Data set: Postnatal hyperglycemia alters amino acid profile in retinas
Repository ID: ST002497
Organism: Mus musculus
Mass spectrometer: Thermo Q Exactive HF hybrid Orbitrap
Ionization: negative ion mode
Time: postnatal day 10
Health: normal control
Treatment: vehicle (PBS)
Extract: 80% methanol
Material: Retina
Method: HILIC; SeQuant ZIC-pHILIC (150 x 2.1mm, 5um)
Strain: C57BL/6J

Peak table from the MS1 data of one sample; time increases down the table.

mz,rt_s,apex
451.1360,489,3.4e4
430.1573,489,3.0e4
157.0508,489,2.9e4
132.8666,489,2.8e4
414.1700,489,2.3e4
79.9561,489,1.9e4
146.9722,489,1.8e4
340.0702,490,9.4e4
358.9869,490,7.9e4
188.9920,490,3.4e4
124.9646,490,3.3e4
411.0935,490,3.1e4
346.0843,490,3.0e4
317.0178,492,1.5e5
246.0799,492,2.3e4
126.9944,492,2.2e4
136.0392,492,1.9e4
375.0694,492,1.9e4
395.1089,492,1.6e4
381.0671,493,3.6e4
322.0596,493,2.7e4
299.0073,493,2.1e4
207.0031,494,3.9e4
331.0284,494,2.9e4
277.0243,494,2.9e4
203.8335,494,2.2e4
446.1677,496,4.3e4
359.0381,496,2.9e4
428.1070,496,2.1e4
212.8339,496,1.7e4
194.9389,497,3.4e4
194.8676,497,3.0e4
156.9418,497,2.6e4
184.9670,497,2.4e4
468.1498,497,2.2e4
205.8316,497,2.1e4
337.0551,497,1.9e4
490.1318,497,1.8e4
171.0651,499,1.3e5
163.0615,499,3.3e4
242.1449,499,2.0e4
145.0508,500,5.6e4
243.1455,500,5.6e4
166.9563,500,3.4e4
350.1089,500,2.0e4
127.0752,500,2.0e4
134.9719,500,1.9e4
347.0726,500,1.8e4
162.9589,501,4.9e4
122.9663,501,3.4e4
194.9901,501,1.8e4
264.0597,503,1.5e5
304.0522,503,8.2e4
188.9383,503,4.1e4
370.0240,503,3.1e4
150.9911,503,2.8e4
228.9311,503,2.1e4
214.8320,503,1.8e4
326.0601,504,7.3e4
485.1636,504,3.6e4
507.1455,504,3.1e4
255.0181,504,2.6e4
243.0746,504,2.4e4
214.0209,504,2.1e4
212.9998,504,1.8e4
159.0664,504,1.8e4
75.0075,505,1.3e5
365.0357,505,5.8e4
325.0417,505,3.9e4
152.0220,505,3.4e4
303.0590,505,2.5e4
415.1091,507,5.5e4
89.0083,507,2.6e4
150.9920,507,2.4e4
151.0594,507,2.1e4
91.0054,507,1.8e4
175.0237,507,1.8e4
326.0546,507,1.7e4
459.0732,507,1.6e4
384.0602,507,1.5e4
347.0251,509,8.4e4
134.0269,509,4.5e4
437.0910,509,2.6e4
395.0951,509,1.8e4
265.0437,509,1.7e4
417.0781,509,1.7e4
187.0965,510,7.0e4
393.1275,510,6.8e4
222.0975,510,4.0e4
346.0399,510,1.9e4
369.0605,510,1.7e4
108.0191,511,4.2e4
277.9879,511,2.3e4
185.0921,511,2.0e4
210.0763,513,6.7e4
324.0576,513,5.8e4
195.0435,513,5.6e4
177.0328,513,4.7e4
416.0935,513,2.4e4
256.0059,513,1.9e4
391.5710,513,1.7e4
238.0383,515,2.4e4
173.0557,517,1.2e5
784.1507,517,2.8e4
159.0287,517,2.2e4
361.1301,518,2.8e4
173.0263,518,2.5e4
236.0591,518,2.2e4
669.1362,518,1.9e4
647.1542,518,1.6e4
234.0237,519,8.7e4
496.1047,519,8.5e4
146.0811,519,5.0e4
474.1226,519,4.8e4
205.9987,519,2.5e4
372.9703,519,2.0e4
324.0700,519,1.6e4
383.0464,521,1.5e5
345.0549,521,1.2e5
294.9929,521,8.7e4
130.0861,521,7.1e4
324.0068,521,3.0e4
345.0223,521,2.7e4
364.0515,521,2.1e4
518.0864,521,1.9e4
258.9205,521,1.8e4
452.1407,521,1.7e4
175.0614,521,1.6e4
125.0344,521,1.6e4
85.0283,522,1.2e5
150.0745,522,1.0e5
367.0368,523,4.2e4
326.0267,523,1.7e4
150.0084,525,7.8e4
136.0504,525,6.0e4
148.0505,525,4.1e4
159.0665,525,3.2e4
150.0658,525,3.0e4
177.0771,525,2.8e4
134.0347,525,2.7e4
293.9967,525,2.4e4
190.9719,525,2.3e4
190.0724,525,2.1e4
173.0822,525,1.9e4
128.9921,525,1.6e4
107.0238,525,1.6e4
212.0157,526,1.3e5
145.0508,526,4.6e4
94.9629,526,4.4e4
191.0667,526,2.3e4
175.0614,527,2.1e4
172.0617,527,1.7e4
129.0446,527,1.6e4
109.0395,529,1.4e5
132.0555,529,9.3e4
145.0508,529,8.8e4
102.0548,529,8.5e4
131.0351,529,6.0e4
133.0507,529,4.6e4
122.0347,529,3.6e4
186.0775,529,3.3e4
157.0509,529,3.1e4
154.0861,529,3.0e4
171.0667,529,2.8e4
118.0398,529,2.7e4
189.0770,529,2.0e4
252.0085,529,1.9e4
90.0085,529,1.7e4
628.1468,529,1.6e4
76.9688,530,1.5e5
96.9762,530,1.2e5
455.1153,530,1.1e5
433.1332,530,1.0e5
128.0704,530,8.7e4
154.9461,530,7.2e4
477.0974,530,5.3e4
179.0339,530,3.7e4
233.0771,530,3.7e4
336.8979,530,3.2e4
162.9589,530,2.8e4
91.0388,530,2.5e4
188.9383,530,2.2e4
499.0793,530,1.9e4
143.0451,530,1.7e4
300.0389,531,6.8e4
163.0615,531,6.7e4
121.0507,531,4.2e4
174.9537,531,3.3e4
147.0664,531,2.1e4
232.9240,533,4.7e4
410.0301,533,2.5e4
586.0958,533,2.0e4
152.0011,533,1.6e4
344.0583,534,8.3e4
93.0177,534,3.7e4
290.0365,534,1.6e4
222.0434,535,6.6e4
173.9564,535,5.1e4
308.0982,535,4.6e4
414.0707,535,1.5e4
609.1399,537,4.5e4
240.0540,537,3.6e4
94.9960,539,3.8e4
121.0809,539,2.0e4
198.9794,541,2.8e4
371.0825,542,7.7e4
848.2685,542,7.1e4
93.0177,542,3.9e4
119.0337,542,3.8e4
338.0416,542,2.2e4
472.0952,542,1.8e4
366.0662,543,1.2e5
345.0795,543,4.6e4
870.2506,543,4.2e4
456.1005,543,3.4e4
892.2326,543,2.5e4
462.1474,543,2.1e4
143.0338,543,2.1e4
474.1109,543,1.9e4
493.1721,543,1.8e4
105.0181,546,5.7e4
88.0392,548,6.1e4
381.0307,548,2.9e4
341.0719,548,2.5e4
159.0666,548,1.6e4
232.0642,549,7.6e4
131.0449,549,2.8e4
212.0226,550,5.0e4
163.0615,550,3.5e4
91.0388,550,2.5e4
186.0775,550,2.1e4
277.0859,552,1.5e5
306.0826,552,4.5e4
122.9745,552,3.4e4
419.1293,552,3.2e4
245.0425,552,3.0e4
288.0208,552,1.8e4
288.0719,552,1.6e4
253.0308,552,1.6e4
119.0652,552,1.6e4
236.0041,553,1.0e5
282.1724,553,2.7e4
94.9631,555,2.8e4
177.0395,555,2.2e4
162.9590,555,1.9e4
154.0474,555,1.7e4
145.0508,556,3.7e4
188.9384,556,2.0e4
485.1401,558,7.4e4
114.0764,558,3.3e4
746.2510,558,2.7e4
507.1218,558,2.7e4
301.1400,558,1.9e4
189.0394,559,1.3e5
124.0504,559,2.5e4
378.1039,559,1.7e4
242.0404,560,1.1e5
187.1078,560,9.1e4
463.1581,560,7.7e4
283.0680,560,3.7e4
308.0124,560,3.1e4
196.8658,560,2.6e4
427.0858,560,2.0e4
189.0031,561,1.1e5
180.1082,563,8.3e4
194.8676,563,3.0e4
228.0982,563,2.0e4
276.0540,563,2.0e4
403.5548,563,1.8e4
166.0168,563,1.7e4
175.0600,563,1.7e4
218.0217,563,1.6e4
221.0593,563,1.5e4
151.0600,564,1.4e5
391.1542,564,8.1e4
265.0438,564,7.8e4
170.9958,564,6.0e4
382.1206,564,5.0e4
432.0087,564,3.0e4
175.0713,564,2.7e4
235.9529,564,2.5e4
202.0823,564,2.2e4
276.9311,564,1.6e4
608.1603,564,1.6e4
405.1039,566,1.3e5
206.0297,566,1.1e5
180.0218,566,1.1e5
586.1785,566,9.7e4
163.0389,566,7.3e4
225.0543,566,6.4e4
371.1674,566,5.1e4
119.0490,566,4.3e4
371.1092,566,4.1e4
355.0305,566,3.6e4
181.0629,566,3.4e4
205.0820,566,3.3e4
364.1100,566,3.0e4
360.1045,566,2.1e4
392.1462,566,2.0e4
342.0426,566,1.9e4
246.1089,566,1.9e4
132.0290,568,8.6e4
134.9999,568,6.2e4
399.0958,568,4.7e4
364.0587,568,4.3e4
596.2057,568,3.2e4
236.0234,568,2.9e4
336.8980,568,2.7e4
243.0616,568,2.6e4
207.0290,568,1.9e4
278.0811,568,1.7e4
789.2347,568,1.6e4
392.0598,568,1.6e4
189.0895,569,9.6e4
212.0749,569,6.5e4
94.9625,569,3.8e4
159.0400,569,3.1e4
196.0734,569,3.1e4
415.1311,569,2.6e4
273.0282,569,2.0e4
461.1789,569,1.7e4
135.0560,571,4.9e4
116.9273,571,4.8e4
305.0444,571,4.7e4
290.0877,571,4.6e4
316.9803,571,3.0e4
241.0935,571,2.7e4
146.9647,571,2.2e4
295.0836,571,2.1e4
91.0050,571,1.6e4
220.0067,572,7.9e4
338.0853,572,5.3e4
173.0807,572,2.4e4
308.9946,573,7.4e4
245.1136,573,4.9e4
138.0217,573,4.6e4
334.9910,573,4.3e4
239.0029,573,4.0e4
279.0523,573,1.8e4
271.0666,573,1.6e4
107.9329,575,7.9e4
293.0485,575,7.0e4
544.2275,575,5.3e4
94.9960,575,3.7e4
326.0723,575,3.6e4
522.2453,575,3.5e4
89.0383,575,1.8e4
345.0670,575,1.8e4
416.1418,575,1.7e4
242.1140,575,1.6e4
171.0765,576,4.4e4
205.8316,576,2.5e4
326.0619,576,2.1e4
390.1401,576,1.5e4
363.1533,577,6.4e4
351.1986,577,2.8e4
203.8335,577,2.7e4
332.1247,579,7.2e4
502.2770,579,2.2e4
304.0797,579,1.9e4
524.2590,579,1.7e4
167.0199,580,1.2e5
148.0616,580,6.6e4
345.1033,580,3.0e4
159.0763,580,1.9e4
132.0654,580,1.7e4
218.0484,582,2.8e4
146.0810,582,2.7e4
140.0704,582,2.2e4
144.0653,582,2.1e4
73.0282,583,1.5e5
133.0130,583,8.7e4
369.0982,583,5.3e4
544.3089,583,2.8e4
130.0497,583,2.7e4
152.9946,583,2.6e4
280.1046,583,2.4e4
232.0931,583,1.5e4
347.0251,584,1.3e5
160.0967,584,1.2e5
262.1291,584,1.1e5
141.0157,584,1.0e5
185.0057,584,7.3e4
225.0372,584,6.7e4
83.0126,584,6.5e4
383.2032,584,5.4e4
282.0284,584,3.3e4
209.0658,584,2.4e4
285.5359,584,2.3e4
364.0517,584,2.3e4
265.0301,584,1.8e4
361.1250,584,1.7e4
343.1143,584,1.6e4
220.1182,586,9.7e4
158.1175,586,5.8e4
231.0107,586,3.4e4
350.0724,586,2.7e4
175.0237,586,2.6e4
206.1025,586,2.6e4
144.1017,586,2.3e4
